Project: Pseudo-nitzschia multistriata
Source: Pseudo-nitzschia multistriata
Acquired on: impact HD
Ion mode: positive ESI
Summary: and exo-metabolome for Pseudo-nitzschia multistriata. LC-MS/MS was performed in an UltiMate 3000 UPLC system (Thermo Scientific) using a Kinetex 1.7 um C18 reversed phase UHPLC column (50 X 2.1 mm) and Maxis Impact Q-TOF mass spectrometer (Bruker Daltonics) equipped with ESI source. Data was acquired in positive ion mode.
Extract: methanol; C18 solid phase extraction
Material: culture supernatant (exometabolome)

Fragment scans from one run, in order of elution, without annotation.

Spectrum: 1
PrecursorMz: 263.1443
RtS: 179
mz_array: [220.1825,207.0755,179.0417,165.0242,161.0646,159.0852,159.0592,157.0670,149.0642,145.0674,143.0511,133.0659,131.0496,119.0480,109.0236,107.0088,105.0286,91.0102]
intensity_array: [49,35,19,100,47,12,13,10,14,11,9,17,13,16,9,54,21,15]

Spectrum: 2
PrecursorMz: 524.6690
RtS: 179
mz_array: [522.3071,381.1467,350.1076,334.0806,333.0771,259.0518,217.0399,213.0416,208.0824,201.0402,191.0550,173.0421,163.0516,161.0141,160.0113,153.0585,113.9980,106.0246]
intensity_array: [7,4,4,7,43,18,7,5,8,11,6,6,5,8,100,4,15,29]

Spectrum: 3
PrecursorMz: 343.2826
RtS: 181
mz_array: [260.0865,241.2135,240.2105,183.1457,161.1010,159.0852,151.0791,149.0632,147.0835,145.0688,137.0607,135.0450,123.0429,121.0626,119.0473,109.0606,107.0446,95.0421]
intensity_array: [13,16,100,5,5,6,5,5,6,5,9,5,10,8,7,8,6,7]

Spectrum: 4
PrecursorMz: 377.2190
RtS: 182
mz_array: [377.2200,375.2053,227.1771,173.0685,167.0771,159.0846,157.0690,149.0624,147.0843,147.0471,145.0677,135.0450,133.0649,125.0603,123.0424,121.0623,109.0247,93.0260]
intensity_array: [100,18,18,14,10,14,10,13,10,9,10,10,18,9,16,13,11,10]

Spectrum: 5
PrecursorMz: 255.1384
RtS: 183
mz_array: [210.1024,195.1109,167.1123,151.1144,149.0996,139.0404,137.0609,135.0810,135.0461,125.0592,121.0612,119.0466,111.0412,109.0614,107.0447,106.0249,104.9931,95.0430]
intensity_array: [98,85,49,55,91,61,51,23,37,32,23,30,51,100,55,26,23,33]

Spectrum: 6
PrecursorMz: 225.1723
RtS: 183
mz_array: [225.1730,144.0856,143.0835,136.0482,135.0448,123.0421,121.0270,109.0598,108.0113,107.0084,105.0032,103.0114,100.0706,95.0070,93.0265,91.0126,83.0401,60.9897]
intensity_array: [100,6,84,2,25,2,8,2,2,22,4,4,17,8,5,5,28,4]

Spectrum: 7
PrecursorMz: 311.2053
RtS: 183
mz_array: [238.1301,237.1259,224.1128,223.1098,209.0931,175.0821,161.0649,149.0629,147.0835,147.0475,136.0493,135.0451,133.0649,133.0290,123.0427,121.0273,119.0471,107.0089]
intensity_array: [7,40,6,52,6,20,13,56,6,9,12,100,7,31,6,33,8,46]

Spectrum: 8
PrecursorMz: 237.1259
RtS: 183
mz_array: [149.0633,147.0481,136.0494,135.0452,133.0643,133.0290,129.0319,123.0449,121.0624,121.0281,119.0462,108.0125,107.0447,107.0086,105.0284,95.0418,95.0063,91.0100]
intensity_array: [6,4,5,65,5,14,3,4,3,3,3,5,4,100,8,3,7,6]

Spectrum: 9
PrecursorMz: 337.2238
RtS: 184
mz_array: [281.1574,231.1517,175.0823,161.0646,149.0630,147.0836,147.0471,135.0449,133.0629,133.0525,133.0292,123.0433,121.0272,119.0479,107.0453,107.0085,105.0291,89.0151]
intensity_array: [34,16,65,100,93,28,35,29,25,23,99,21,30,23,17,63,23,27]

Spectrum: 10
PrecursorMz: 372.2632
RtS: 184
mz_array: [282.1594,281.1570,267.1401,253.1241,219.1142,176.0856,175.0823,161.0648,149.0627,147.0833,147.0463,136.0486,135.0449,133.0505,133.0290,121.0269,107.0087,89.0158]
intensity_array: [14,100,75,12,21,12,65,35,53,10,21,11,62,57,49,35,24,39]

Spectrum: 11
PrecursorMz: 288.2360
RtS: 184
mz_array: [228.1824,227.1779,159.0858,157.0684,145.0676,133.0662,131.0504,121.0634,119.0478,109.0606,106.0454,105.0288,95.0423,93.0266,91.0107,88.0316,81.0246,70.0169]
intensity_array: [12,100,3,3,3,4,5,4,4,5,23,4,6,3,3,44,4,5]

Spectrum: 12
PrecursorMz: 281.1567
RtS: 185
mz_array: [247.0902,229.0789,228.0699,149.0630,145.0676,145.0303,137.0602,135.0456,133.0295,131.0506,123.0423,121.0626,119.0468,109.0612,107.0450,107.0087,105.0295,91.0106]
intensity_array: [24,100,22,45,23,25,67,56,38,25,25,36,43,65,28,89,39,27]

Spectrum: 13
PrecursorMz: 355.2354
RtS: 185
mz_array: [353.2036,308.1959,307.1930,227.1783,175.1181,173.1024,149.0994,149.0631,147.0840,135.0813,135.0449,133.0645,123.0797,123.0433,121.0633,121.0273,109.0610,107.0445]
intensity_array: [36,24,100,35,21,17,26,21,20,31,30,21,30,17,36,18,24,21]

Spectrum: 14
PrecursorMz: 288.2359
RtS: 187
mz_array: [228.1809,227.1781,161.1022,157.0674,149.0255,147.0842,145.0678,138.0564,133.0657,123.0795,121.0643,119.0472,109.0607,107.0447,106.0461,95.0422,88.0312,70.0163]
intensity_array: [11,100,6,6,12,7,10,7,6,6,7,9,7,8,13,10,30,6]

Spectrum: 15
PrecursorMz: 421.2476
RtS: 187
mz_array: [421.2475,419.2323,161.0999,159.0858,151.0787,149.0625,147.0841,145.0673,137.0606,135.0449,133.0651,125.0600,123.0430,121.0635,119.0472,111.0414,105.0292,93.0264]
intensity_array: [100,99,17,32,17,15,25,24,14,23,27,15,36,22,24,16,17,15]

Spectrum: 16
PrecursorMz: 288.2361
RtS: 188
mz_array: [228.1805,227.1781,185.0128,161.0649,159.0847,157.0678,147.0836,145.0672,135.0818,133.0667,131.0503,121.0634,109.0606,107.0456,106.0458,105.0298,95.0410,88.0312]
intensity_array: [14,100,16,11,11,11,12,11,15,15,13,17,15,16,33,10,11,27]

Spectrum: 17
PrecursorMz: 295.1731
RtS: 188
mz_array: [293.2516,148.9902,147.0848,145.0668,137.0607,133.0657,131.0497,123.0779,123.0430,121.0634,119.0474,109.0606,109.0255,107.0447,105.0289,97.0229,95.0424,93.0259]
intensity_array: [29,76,25,61,42,44,29,24,100,68,52,51,24,41,23,40,23,34]

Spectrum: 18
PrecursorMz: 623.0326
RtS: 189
mz_array: [623.0329,621.4139,558.0142,541.0084,540.0038,478.9821,477.9840,475.9881,457.9744,455.9811,415.9643,413.9691,393.9613,351.9473,335.2060,331.9394,289.9283,287.9313]
intensity_array: [100,13,28,12,87,5,31,18,5,15,11,10,18,6,4,10,4,5]

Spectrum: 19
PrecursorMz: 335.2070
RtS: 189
mz_array: [335.2050,333.1869,333.1596,179.0799,175.0835,159.0854,145.0665,143.0524,139.0399,135.0819,133.0660,123.0435,121.0629,121.0261,119.0469,109.0255,105.0289,98.9417]
intensity_array: [63,35,23,25,24,29,22,23,23,25,40,65,25,24,35,23,24,100]

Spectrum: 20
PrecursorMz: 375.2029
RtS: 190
mz_array: [375.2036,344.0719,343.0688,291.1365,290.1319,270.2515,269.2480,268.2428,232.0843,158.0343,157.0304,156.0443,126.9997,119.0477,111.0021,107.0444,105.0294,97.9918]
intensity_array: [100,1,5,1,7,1,2,1,2,1,13,4,6,1,5,1,1,3]

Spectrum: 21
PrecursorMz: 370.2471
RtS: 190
mz_array: [279.1399,269.2481,268.2447,267.1399,253.1228,235.1105,209.0919,192.0827,191.0792,173.0668,165.0597,161.0648,149.0626,147.0471,135.0453,133.0508,121.0265,89.0160]
intensity_array: [3,19,100,10,3,7,4,3,22,6,4,4,8,5,9,4,4,4]

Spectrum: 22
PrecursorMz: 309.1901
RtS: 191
mz_array: [307.2665,223.1078,159.0845,149.0995,149.0633,147.0830,147.0465,145.0671,137.0607,135.0446,133.0652,123.0429,121.0631,119.0468,109.0621,107.0452,95.0422,81.0235]
intensity_array: [25,26,25,19,19,20,51,31,28,100,32,61,34,33,25,41,29,20]

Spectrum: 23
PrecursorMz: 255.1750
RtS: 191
mz_array: [253.1423,161.1008,155.0721,149.1008,137.0605,135.0813,133.0647,123.0430,122.0218,121.0620,119.0476,109.0606,107.0438,105.0295,104.9943,95.0426,95.0064,91.0108]
intensity_array: [21,16,22,28,38,29,45,30,32,36,36,50,34,100,64,58,21,69]

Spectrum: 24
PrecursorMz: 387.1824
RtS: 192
mz_array: [332.1193,331.1169,275.0502,231.0554,227.0234,192.9996,175.9893,174.9863,159.0847,147.0835,123.0440,121.0640,119.0476,109.0610,107.0454,105.0312,95.0429,83.0044]
intensity_array: [8,40,16,14,8,11,7,100,3,5,4,4,3,6,3,3,4,5]

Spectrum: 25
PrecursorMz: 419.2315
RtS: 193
mz_array: [419.2331,417.2549,173.0673,159.0844,159.0484,151.0423,149.0632,147.0840,146.0708,145.0680,135.0456,133.0647,123.0420,120.0510,119.0471,109.0613,107.0446,105.0284]
intensity_array: [100,40,34,24,23,24,27,36,23,90,34,34,38,24,70,38,31,36]

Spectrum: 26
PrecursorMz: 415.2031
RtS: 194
mz_array: [413.3708,413.2425,399.2414,369.3050,368.3049,189.1003,163.0798,159.0849,147.0822,145.0692,135.0458,133.0662,123.0431,121.0636,119.0472,109.0598,107.0450,95.0425]
intensity_array: [19,25,18,28,74,19,18,28,26,29,19,23,30,30,100,22,19,26]

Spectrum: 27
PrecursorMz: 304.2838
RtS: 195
mz_array: [304.2847,302.2799,213.2167,212.2128,207.9659,179.9656,159.0849,137.0623,133.0652,132.0539,131.0490,123.0427,121.0630,117.0326,105.0288,92.0140,91.0107,81.0242]
intensity_array: [47,6,12,95,11,14,4,4,9,4,4,6,7,4,6,9,100,6]

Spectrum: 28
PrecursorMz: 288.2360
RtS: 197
mz_array: [271.1511,270.2238,244.1567,243.1525,243.0458,242.0506,228.1821,228.1274,227.1795,226.1933,214.0156,213.1025,213.0123,201.0654,145.0666,106.0456,95.0427,88.0315]
intensity_array: [7,7,6,32,3,10,3,3,25,100,5,4,3,3,3,36,3,12]

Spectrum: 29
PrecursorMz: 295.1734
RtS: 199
mz_array: [209.0920,193.0944,175.0836,161.1026,159.0842,149.0620,147.0841,137.0579,133.0650,123.0786,123.0427,121.0634,119.0477,109.0612,107.0456,105.0292,95.0423,84.9838]
intensity_array: [29,29,28,27,29,24,100,25,78,24,37,67,46,54,30,48,44,24]

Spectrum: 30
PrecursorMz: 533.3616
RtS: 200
mz_array: [533.3632,531.3419,403.1373,359.1456,185.1029,183.0735,153.0567,151.0796,147.0468,145.0701,143.0528,135.0804,135.0454,121.0633,119.0461,107.0454,105.0294,95.0431]
intensity_array: [100,12,3,3,3,2,3,2,22,3,3,3,3,4,4,3,2,2]
